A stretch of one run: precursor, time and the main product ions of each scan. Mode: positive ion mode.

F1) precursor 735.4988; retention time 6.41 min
strong (>30%): 735.5019
medium (5-30%): 134.9817 193.0862 195.1017 221.0814 239.0915 257.1008 623.4987
weak (<5%): 235.1901 340.8731 562.0693 674.0679

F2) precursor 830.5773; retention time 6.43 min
strong (>30%): 830.5766
medium (5-30%): 180.9582 260.1624 260.7769 270.1489 288.1567 306.1703 658.4207 770.5562
weak (<5%): 82.0223 147.0352 177.0832

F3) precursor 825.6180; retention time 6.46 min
strong (>30%): 334.1644 352.1758
medium (5-30%): 242.1548 260.1652 270.1487 288.1594 306.1691 316.1538
weak (<5%): 261.1499 261.9562 264.2671 322.7416 447.3426 449.9135 468.6747 498.9620 737.9498

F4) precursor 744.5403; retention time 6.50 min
strong (>30%): 744.5361
medium (5-30%): 308.1487 632.4093 684.5198
weak (<5%): 76.0579 216.1406 234.1477 253.1079 290.1367 305.1727 401.7760 460.2662 572.3934 573.3292

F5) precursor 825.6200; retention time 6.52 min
strong (>30%): 334.1641 352.1755
medium (5-30%): 146.8136 242.1539 243.1380 260.1634 270.1485 288.1583 306.1696 316.1556 346.7198 374.7624 477.3192 757.4694

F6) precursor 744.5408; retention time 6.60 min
strong (>30%): 744.5402
medium (5-30%): 244.1339 308.1492 572.3954 632.4181 684.5199
weak (<5%): 85.9380 160.9663 216.1396 251.0908 252.0950 280.1526 290.1389 400.2471 404.2980 460.2684 489.3172 704.9742

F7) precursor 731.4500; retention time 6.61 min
strong (>30%): 156.9636 196.9951 301.2107 325.2098 453.2368 475.2193 602.5204
medium (5-30%): 81.0697 148.1459 277.2149 429.2370 655.0880

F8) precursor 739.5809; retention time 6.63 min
strong (>30%): 308.1487
medium (5-30%): 216.1386 218.1543 234.1493 244.1336 262.1432 280.1542 290.1373 575.4311
weak (<5%): 188.1433 190.1588 217.1246 235.1325 272.1292 326.1583 391.2834 426.9122 545.3732

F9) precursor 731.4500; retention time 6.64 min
strong (>30%): 731.4600
medium (5-30%): 156.9635 301.2119 325.2112 451.2187 453.2380 475.2204 602.5234
weak (<5%): 95.0858

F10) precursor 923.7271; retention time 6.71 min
strong (>30%): 362.1600 380.1697
medium (5-30%): 77.0728 95.0347 124.9277 179.0711 244.1694 270.1487 272.1640 288.1593 290.1740 298.1418 316.1533 318.1710 334.1650 344.1479 625.3378 657.6306

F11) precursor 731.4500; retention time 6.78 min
strong (>30%): 731.4594
medium (5-30%): 156.9634 301.2118 453.2379 475.2192 602.5276
weak (<5%): 135.1662 196.9959 264.2921 265.3085 299.9167 449.6916 451.2200 488.3216 498.2104

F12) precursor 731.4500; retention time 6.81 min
strong (>30%): 731.4581
medium (5-30%): 156.9635 196.9958 301.2109 451.2181 475.2181 602.5206
weak (<5%): 251.9311 268.1915 325.2105 453.2379

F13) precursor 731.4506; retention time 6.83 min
strong (>30%): 731.4601
medium (5-30%): 156.9638 301.2103 325.2127 451.2188 453.2362 475.2209 602.5209
weak (<5%): 91.9248 95.0855 124.9379 131.9945 155.0627 176.0778 196.9946 262.2737 293.1616 358.0330

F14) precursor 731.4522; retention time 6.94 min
strong (>30%): 731.4583
medium (5-30%): 156.9642 301.2100 325.2107 475.2190 602.5175
weak (<5%): 81.0697 184.0739 196.9951 236.9416 429.2375 451.2191 453.2346

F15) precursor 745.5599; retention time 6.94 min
strong (>30%): 745.5596
medium (5-30%): 521.3070 633.4332
weak (<5%): 85.0823 424.5120 449.7422

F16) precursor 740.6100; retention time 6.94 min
strong (>30%): 149.0599 221.0448 239.0549 257.0655
medium (5-30%): 125.0233 177.0542 193.0488 195.0644
weak (<5%): 76.9301 109.9372 115.0391 447.3479 519.2892 599.5024 603.4006

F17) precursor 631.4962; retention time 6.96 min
strong (>30%): 418.2508 474.3131 530.3760 586.4384
medium (5-30%): 362.1885
weak (<5%): 250.0643 306.1245 324.2088 405.0839 476.3165 631.4885

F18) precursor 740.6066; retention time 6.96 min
strong (>30%): 149.0598 221.0448 239.0549 257.0651
medium (5-30%): 177.0547 193.0494 369.1908
weak (<5%): 121.0645 147.0451 195.0651 306.2799 331.2550 447.3489 495.1382 532.5807 537.2985 599.5055 603.4305

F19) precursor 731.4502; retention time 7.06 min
strong (>30%): 731.4597
medium (5-30%): 156.9637 453.2371 475.2238 602.5223
weak (<5%): 83.0665 89.1060 124.9375 196.9957 301.2102 325.2119 403.0667 451.2221 530.8135

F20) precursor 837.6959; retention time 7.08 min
strong (>30%): 244.1333 246.1487 336.1435
medium (5-30%): 117.9084 156.8528 169.0494 218.1543 232.2355 262.1425 290.1377 292.1528 308.1463 318.1336 354.1555 436.4910 476.6935 507.9707
weak (<5%): 91.9362

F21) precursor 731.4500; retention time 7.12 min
strong (>30%): 731.4601
medium (5-30%): 156.9638 325.2093 453.2361 475.2190 602.5148
weak (<5%): 81.0700 124.9377 148.8859 196.9954 268.1552 301.2102 363.3184 429.2334 449.2191 451.2178

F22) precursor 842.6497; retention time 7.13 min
strong (>30%): 842.6439
medium (5-30%): 184.0742 247.0064 247.7196 330.3266 401.8060 468.9351 730.5254 785.7162 840.5744

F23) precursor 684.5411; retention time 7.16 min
strong (>30%): 149.0599 221.0449 239.0552
medium (5-30%): 177.0546 179.0338 193.0491 195.0652 257.0660 295.1173 313.1272
weak (<5%): 121.0652 473.0090

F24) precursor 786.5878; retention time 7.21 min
strong (>30%): 184.0731 786.5854
medium (5-30%): 185.0769 562.3339 674.4601
weak (<5%): 147.0640 276.1742 281.1016 295.7871 369.3979 483.7845

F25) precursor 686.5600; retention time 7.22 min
strong (>30%): 169.0499 195.0656 241.0709
medium (5-30%): 123.0799 151.0751 169.0855 179.0699 197.0811 223.0604 259.0813 297.1323 315.1432
weak (<5%): 141.0543 167.0706 196.1200 273.2132 342.6931 447.3476

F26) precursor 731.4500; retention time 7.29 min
strong (>30%): 156.9636 301.2124 475.2177 602.5199
medium (5-30%): 77.0285 91.9900 124.9376 163.9242 187.1726 196.9942 325.2115 429.2365 451.2186 453.2406 456.4836

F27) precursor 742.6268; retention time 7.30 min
strong (>30%): 169.0499 241.0708
medium (5-30%): 123.0805 141.0533 151.0760 169.0854 195.0653 197.0809 223.0604 259.0812 530.4092
weak (<5%): 83.9014 179.0707 204.8352 221.0473 363.3655 546.8372 584.3495

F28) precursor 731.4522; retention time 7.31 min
strong (>30%): 731.4601
medium (5-30%): 124.9376 156.9639 196.9938 301.2108 325.2106 453.2363 475.2184 602.5202
weak (<5%): 84.9819 98.9436 100.8858 250.7383

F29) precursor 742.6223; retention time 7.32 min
strong (>30%): 169.0495 241.0708
medium (5-30%): 123.0806 151.0753 167.0708 169.0855 195.0654 197.0806 223.0598 259.0810
weak (<5%): 112.1541 179.0699 196.0873 545.7377

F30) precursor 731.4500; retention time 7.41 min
strong (>30%): 731.4605
medium (5-30%): 156.9637 301.2110 453.2382 475.2179 602.5214
weak (<5%): 95.0856 124.9376 196.9952 325.2087 392.7929 423.6830 439.8877 450.8759 451.2185

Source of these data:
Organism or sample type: Zea mays
Instrument: Q-Exactive
Preparation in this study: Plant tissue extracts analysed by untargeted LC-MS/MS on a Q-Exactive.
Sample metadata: time: time point T4; material: root; treatment: uninoculated control
Dataset: Corn Time Laps II
